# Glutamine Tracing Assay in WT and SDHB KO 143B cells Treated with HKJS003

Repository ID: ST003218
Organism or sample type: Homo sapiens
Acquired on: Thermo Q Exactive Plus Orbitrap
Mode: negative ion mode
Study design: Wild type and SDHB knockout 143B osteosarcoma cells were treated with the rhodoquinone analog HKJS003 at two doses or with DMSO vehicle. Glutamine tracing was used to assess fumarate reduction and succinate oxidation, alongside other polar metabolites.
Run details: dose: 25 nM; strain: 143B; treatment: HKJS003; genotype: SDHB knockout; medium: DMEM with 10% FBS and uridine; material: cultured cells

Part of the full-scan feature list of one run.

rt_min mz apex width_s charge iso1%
7.77 191.093 1.6e5 26 - -
7.77 158.035 1.6e5 7 - -
7.77 112.039 1.6e5 43 - -
7.77 241.084 1.6e5 4 - -
7.77 137.046 1.5e5 6 - -
7.77 169.051 1.5e5 20 - -
7.77 113.034 1.5e5 19 - -
7.77 129.038 1.5e5 33 - -
7.77 135.067 1.4e5 20 - -
7.77 232.084 1.4e5 4 - -
7.77 98.035 1.4e5 14 - -
7.77 151.062 1.3e5 26 - -
7.77 199.073 1.3e5 20 - -
7.77 176.046 1.3e5 9 - -
7.77 148.062 1.3e5 11 - -
7.77 199.062 1.3e5 16 - -
7.77 135.019 1.2e5 30 - -
7.77 230.105 1.2e5 4 - -
7.77 203.057 1.1e5 7 - -
7.77 227.105 1.1e5 5 - -
7.77 100.003 1.1e5 30 - -
7.77 170.046 1.1e5 14 - -
7.77 180.077 1.1e5 19 - -
7.77 223.074 1.1e5 7 - -
7.77 162.030 1.1e5 9 - -
7.77 251.105 1.0e5 3 - -
7.77 126.030 1.0e5 63 - -
7.77 102.018 1.0e5 16 - -
7.77 191.019 1.0e5 9 - -
7.77 246.100 8.9e4 6 - -
7.77 267.100 8.9e4 13 - -
7.77 269.116 8.7e4 4 - -
7.77 170.832 8.1e4 6 - -
7.77 227.069 8.1e4 9 - -
7.77 167.057 7.9e4 16 - -
7.77 233.968 7.5e4 7 - -
7.77 257.116 7.2e4 14 - -
7.77 282.111 6.9e4 6 - -
7.77 270.111 6.8e4 4 - -
7.77 278.116 6.7e4 6 - -
7.77 222.078 6.7e4 7 - -
7.77 253.084 6.5e4 13 - -
7.77 137.986 6.4e4 7 - -
7.77 159.102 6.2e4 9 - -
7.77 245.079 5.9e4 4 - -
7.77 293.924 5.5e4 4 - -
7.77 368.125 5.5e4 10 - -
7.77 239.069 5.2e4 3 - -
7.77 353.014 5.1e4 6 - -
7.77 266.081 5.1e4 6 - -
7.77 254.116 5.0e4 4 - -
7.77 226.084 4.9e4 4 - -
7.78 369.121 2.2e5 10 1 16
7.78 248.919 1.8e5 7 - -
7.78 366.058 5.9e4 7 - -
7.80 295.055 1.2e5 6 1 11
7.80 331.001 9.7e4 9 1 37
7.80 329.006 7.6e4 6 - -
7.80 293.011 2.9e5 7 1 6
7.82 178.006 3.4e5 7 - -
7.82 113.060 7.9e4 10 - -
7.82 105.037 6.6e4 16 - -
7.82 170.081 6.2e4 7 - -
7.82 317.050 1.1e5 4 - -
7.82 330.004 8.7e4 9 - -
7.84 347.075 4.3e5 10 1 13
7.84 136.990 2.4e5 19 - -
7.84 119.060 1.5e5 23 - -
7.84 116.927 1.4e5 10 - -
7.84 215.024 1.3e5 6 - -
7.84 140.071 9.7e4 24 - -
7.84 144.066 9.4e4 36 - -
7.84 201.089 8.0e4 9 - -
7.84 230.068 7.7e4 6 - -
7.84 238.010 6.6e4 7 - -
7.84 80.010 6.5e4 6 - -
7.84 229.073 5.9e4 9 - -
7.84 294.027 5.7e4 9 - -
7.84 231.088 5.5e4 6 - -
7.85 400.131 1.8e5 6 - -
7.85 281.073 1.6e5 6 - -
7.85 293.029 1.3e5 8 - -
7.85 378.137 1.1e5 6 1 27
7.85 422.113 6.5e4 7 - -
7.85 505.248 6.0e4 13 1 30
7.85 295.024 4.9e4 10 - -
7.87 212.054 2.4e5 9 - -
7.87 412.088 2.0e5 7 - -
7.87 203.028 1.9e5 9 - -
7.87 292.017 1.3e5 7 - -
7.87 275.065 1.2e5 7 - -
7.87 224.094 1.2e5 11 - -
7.87 221.154 1.1e5 4 - -
7.87 110.975 1.1e5 10 - -
7.87 686.100 9.7e4 10 1 30
7.87 245.095 9.6e4 10 - -
7.87 127.075 9.5e4 27 - -
7.87 218.068 8.8e4 7 - -
7.87 271.228 8.1e4 9 - -
7.87 172.070 7.2e4 6 - -
